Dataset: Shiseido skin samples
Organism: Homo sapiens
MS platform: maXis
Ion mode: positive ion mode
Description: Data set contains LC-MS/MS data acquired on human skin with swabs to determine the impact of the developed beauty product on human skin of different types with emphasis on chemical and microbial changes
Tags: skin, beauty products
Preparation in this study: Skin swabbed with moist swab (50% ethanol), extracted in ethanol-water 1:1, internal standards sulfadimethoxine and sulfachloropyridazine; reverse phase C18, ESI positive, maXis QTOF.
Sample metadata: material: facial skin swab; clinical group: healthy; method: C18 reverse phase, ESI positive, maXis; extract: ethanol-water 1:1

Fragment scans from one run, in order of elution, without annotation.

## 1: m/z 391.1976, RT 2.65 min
130.0464|4
148.0834|5
149.0257|4
161.1028|3
166.0828|3
197.0465|3
205.0370|3
219.0602|3
233.0697|3
237.0686|5
277.8912|3
281.1740|3
291.1958|3
318.8438|4
346.0692|2
346.6652|4
350.9962|2
352.8659|3
354.8936|3
355.0116|3
365.1930|2
368.9039|4
371.1674|3
372.8722|5
374.9736|2
389.1884|2
389.2524|2
391.1963|100

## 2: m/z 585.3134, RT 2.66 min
201.1419|10
221.0975|20
258.1522|23
276.1559|11
305.0181|17
308.9968|26
323.9611|19
327.0843|21
337.1125|20
356.2277|23
366.1761|23
382.1415|12
407.1158|11
414.2697|16
432.3221|18
442.2415|17
477.0226|20
482.7602|12
489.2460|18
513.4849|16
519.8236|17
525.2786|12
546.7471|20
568.8347|14
571.2598|13
579.3555|14
580.6434|27
585.3151|100

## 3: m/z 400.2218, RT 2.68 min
103.0390|100
103.0794|36
129.1002|33
133.0834|36
168.0764|22
175.0913|33
182.9973|37
219.1306|31
253.1403|38
266.1402|40
279.1386|27
280.1522|35
297.1613|36
298.1564|22
311.0614|31
311.1920|25
319.9119|53
322.0842|45
327.1397|33
365.1749|26
366.1765|29
381.0833|38
382.2320|45
383.1887|80
385.2033|24
395.2074|37
398.1560|42
400.2225|64

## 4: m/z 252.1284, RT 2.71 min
84.0476|8
131.0315|4
175.0533|7
188.1161|10
193.0607|10
194.9145|12
198.9360|6
211.9793|7
214.9288|5
216.9406|17
217.9367|6
219.1274|6
223.0706|5
229.9919|2
234.9527|100
235.9577|9
237.1315|7
239.0529|8
240.0714|5
242.1323|13
245.1292|7
252.1310|2

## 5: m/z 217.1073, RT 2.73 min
126.0421|6
134.0096|6
157.0852|9
161.0648|3
173.0812|12
174.0741|7
174.9716|5
185.0771|6
189.0875|1
194.9391|7
195.0017|6
198.9559|5
201.0941|4
217.1052|100

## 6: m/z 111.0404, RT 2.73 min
88.0231|37
98.5151|43
98.5666|6
99.5316|100
108.5361|42
109.0438|6

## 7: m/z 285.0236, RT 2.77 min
79.1143|9
87.0433|22
111.0419|35
145.0749|39
147.0185|26
155.9980|27
156.0157|76
157.0207|14
205.0176|11
209.2281|15
242.9351|23
259.1251|26
285.0255|100

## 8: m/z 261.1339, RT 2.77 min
151.0883|2
177.0692|6
182.0746|6
183.0039|5
188.1028|11
197.8960|4
237.0225|3
243.1221|4
261.1323|100

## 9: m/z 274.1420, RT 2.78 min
89.0578|37
113.0576|42
133.0872|81
137.0376|29
141.0346|25
151.0397|28
154.0718|53
163.0607|20
175.0602|23
176.0815|31
183.0715|31
192.0388|20
193.0645|48
195.0662|34
203.1449|31
219.0880|45
229.0081|29
229.0970|20
237.0650|47
251.0825|36
251.1101|60
251.2994|20
254.9509|22
255.0819|26
257.0723|43
263.1070|60
271.1287|40
272.1314|100

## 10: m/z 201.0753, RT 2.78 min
148.0214|14
182.9849|11
184.9803|8
201.0727|100

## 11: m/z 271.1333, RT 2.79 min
89.0619|2
145.0178|1
147.0455|1
152.0592|1
161.0649|2
174.0704|2
183.0806|5
189.0446|5
193.0737|1
196.0857|4
198.9306|1
205.0880|4
207.0583|2
218.0991|2
227.1053|10
228.1012|1
229.1040|1
233.0696|6
237.0630|1
240.1178|2
249.1182|29
250.1175|1
251.0813|6
251.1185|1
253.9566|1
255.0707|1
263.1103|2
271.1316|100

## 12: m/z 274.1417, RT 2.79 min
133.0853|2
137.0383|6
141.0444|12
142.9757|10
157.0815|8
163.0533|10
169.0557|8
188.0350|9
193.0375|9
193.0622|23
199.0933|7
217.0035|8
219.0856|11
229.0738|9
237.0585|7
250.9468|10
251.1167|10
254.9785|13
257.9669|10
258.1401|6
263.1091|19
264.1383|11
267.9540|4
272.1353|11
274.1402|100

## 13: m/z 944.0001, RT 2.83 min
411.2054|95
475.1150|62
480.0742|57
506.7441|84
526.1590|51
566.2691|84
566.9625|22
572.7350|65
575.2381|53
579.5365|47
600.1333|21
658.3048|83
659.5712|30
688.6211|45
704.1832|83
714.8378|71
722.9181|66
723.0726|62
729.9857|45
788.6171|41
822.2634|52
837.6563|88
844.6124|56
860.4138|52
875.8544|100
902.9949|40
938.2413|50
941.0141|71

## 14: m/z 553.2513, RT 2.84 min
221.1631|3
232.1040|2
249.1125|10
250.1205|4
250.9102|3
265.1052|2
267.1205|5
271.1377|3
329.8823|3
341.0187|3
345.1372|3
350.8870|3
359.0211|4
391.1952|4
401.7773|2
437.2369|13
474.7145|2
477.2240|3
479.1486|2
483.2515|3
491.8668|3
495.2433|21
496.2510|10
508.7827|4
526.9946|5
533.5012|4
549.2739|3
553.2455|100

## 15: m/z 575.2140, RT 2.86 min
157.0920|4
158.0881|5
203.0963|5
204.0644|5
207.0495|5
227.0280|4
233.1104|4
254.9579|6
263.9501|7
301.1258|6
302.1466|5
387.2126|5
425.0120|6
442.1190|5
457.4838|6
459.8310|5
462.2531|6
474.4019|5
517.1472|5
528.1100|4
547.5312|6
554.7976|6
560.2648|5
569.3085|6
572.3237|100
573.3215|13
573.3902|7
575.2117|99

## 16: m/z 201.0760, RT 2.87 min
182.9769|10
201.0740|100

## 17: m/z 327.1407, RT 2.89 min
177.1105|8
181.0502|9
188.0860|7
189.0439|14
207.0577|9
233.0678|31
234.0769|8
253.9577|6
255.0725|14
265.9654|6
268.9357|9
275.1489|16
280.9650|11
281.0936|11
281.9186|7
292.9009|7
304.1366|100
304.1803|10
304.9360|6
305.0959|12
305.1626|6
306.1362|5
309.2380|11
314.1067|12
317.0109|7
323.1157|8
325.1639|5
325.2842|9

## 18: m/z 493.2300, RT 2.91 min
120.0799|2
151.0758|1
157.0827|1
236.0241|1
326.1292|1
344.1412|2
349.1785|2
350.1027|2
358.0252|1
374.8237|1
379.2238|1
388.3937|2
395.7890|1
402.8359|2
406.1765|2
407.1763|2
408.1939|3
411.1453|1
423.0199|1
435.2197|10
436.2301|4
436.4319|2
448.1830|2
456.9447|1
466.2776|2
475.2265|2
476.8123|3
493.2271|100

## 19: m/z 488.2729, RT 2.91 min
103.0396|100
177.1104|37
214.0796|51
219.1225|45
232.0861|47
235.1171|32
246.1910|37
262.1458|36
281.1474|32
290.1622|33
297.1592|37
307.1673|37
327.8902|51
332.2115|31
342.2047|31
364.6650|33
367.2164|43
380.1873|47
381.3589|41
384.1502|42
391.0029|51
395.2391|37
425.2327|90
428.9949|31
438.8680|54
442.7736|48
453.2436|41
457.8174|46

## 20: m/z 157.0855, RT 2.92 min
84.9584|1
95.0848|4
96.0953|2
106.9626|1
123.0810|1
142.9850|3
157.0833|100

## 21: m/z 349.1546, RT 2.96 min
183.0207|11
189.0496|8
207.0559|5
223.9336|8
226.8932|5
233.0681|9
234.0684|5
251.0787|28
257.1585|6
259.0858|9
263.9362|6
270.0715|9
277.0934|18
290.1907|7
303.1605|5
305.0274|5
305.0582|7
306.8654|6
307.0553|5
313.9995|7
316.1484|8
321.1252|12
321.8983|5
325.1197|7
326.1492|100
326.6520|25
331.0062|6
347.2055|12

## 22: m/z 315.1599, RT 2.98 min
89.0570|26
91.0756|32
132.9772|29
133.0882|24
162.9937|20
189.0485|8
216.1300|54
227.1659|29
233.0603|17
235.0560|24
237.0339|28
261.0850|31
277.1209|17
278.9255|14
281.0598|10
281.2168|18
290.9041|32
295.1093|27
295.9280|22
306.9094|24
313.1288|25
313.1628|34
315.1555|100

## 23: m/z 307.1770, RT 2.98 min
87.0414|34
101.0928|38
133.0843|44
150.0658|32
212.9182|34
225.9189|51
283.1808|30
289.0351|19
290.9649|26
295.1346|43
305.1605|100
305.2207|7

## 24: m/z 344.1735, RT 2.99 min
114.0550|7
123.0805|4
137.0580|6
158.9941|2
164.0868|2
165.0883|3
175.0648|4
181.0468|15
188.0632|3
199.1795|3
211.0672|3
254.1413|100
254.2417|3
255.1428|12
256.1400|2
263.0741|4
295.1332|4
297.1719|2
302.1932|3
324.2048|2
326.1563|8
327.0380|2
327.1599|6
327.1909|3
332.9436|2
344.1719|18

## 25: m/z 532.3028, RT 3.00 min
89.0594|11
104.0359|15
121.0862|16
133.9756|11
147.0678|12
163.1195|19
188.0666|15
217.0936|13
222.0377|12
235.1145|11
253.9067|19
297.1669|17
298.8351|18
318.0849|12
323.1700|17
330.2584|11
350.8622|14
395.2379|11
397.0754|12
437.0109|18
443.5189|12
451.2768|12
453.9557|14
498.4969|14
507.8179|13
520.7063|11
521.0062|18
532.3000|100

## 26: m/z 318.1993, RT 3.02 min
80.0617|7
89.0611|100
102.0720|12
117.0920|5
133.0860|84
134.0894|10
144.0731|7
146.0972|5
152.1003|6
155.1031|15
164.1037|7
177.1142|29
178.1177|18
199.1300|5
201.0103|5
217.0747|5
221.1400|13
237.0210|5
239.1470|8
241.9402|8
243.1505|7
248.0352|6
249.0426|8
260.9092|6
265.1671|11
283.1696|7
297.0649|6
297.0988|9

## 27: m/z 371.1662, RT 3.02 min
120.0819|7
145.0195|7
163.0317|5
169.1713|5
189.0440|7
196.0919|7
201.0463|6
205.1007|4
207.0516|12
225.0602|6
233.0646|6
251.0786|21
253.0807|6
277.1017|25
280.9359|5
289.0090|5
303.1145|9
321.1241|5
337.1866|8
337.6639|8
338.1789|11
348.1611|100
348.6643|10
349.1770|11
350.6507|6
353.1892|5
365.1737|6
371.1649|5

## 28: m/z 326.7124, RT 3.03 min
89.0594|43
103.0783|11
133.0867|100
145.0498|20
167.0711|11
175.0956|20
177.1109|67
178.1430|11
181.0496|11
190.0852|11
199.1258|25
217.0984|13
221.1430|30
224.1338|11
226.9769|14
227.1818|10
240.0857|11
256.0231|11
268.0955|12
273.0699|10
283.1817|11
291.1381|14
297.0906|13
307.1854|11
316.1261|12
318.1998|18
318.7003|12
319.2027|16

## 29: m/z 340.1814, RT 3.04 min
90.0646|4
109.0605|4
117.0915|5
146.0276|3
173.0915|3
177.1116|3
181.0535|3
193.0535|4
206.0871|3
247.1708|3
249.1985|3
255.9058|4
258.9524|6
280.8853|4
288.8480|3
292.9038|3
295.2000|8
301.1468|3
306.1196|4
323.1317|3
324.2275|5
331.1727|3
337.6735|5
338.1036|8
338.1669|6
338.3525|4
338.6675|5
340.1812|100

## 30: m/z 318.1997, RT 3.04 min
89.0626|49
90.1121|12
98.9804|20
133.0853|100
135.1019|30
146.0502|26
147.0511|21
158.0312|24
158.0796|19
167.0652|13
167.1558|26
177.0860|22
177.1112|45
180.0432|24
205.9173|29
209.0087|24
218.8927|19
221.0709|16
248.9369|12
271.0803|22
283.1835|35
284.1310|17
284.1771|24
288.8989|20
297.0978|46
299.0787|14
302.1230|19
307.8853|26
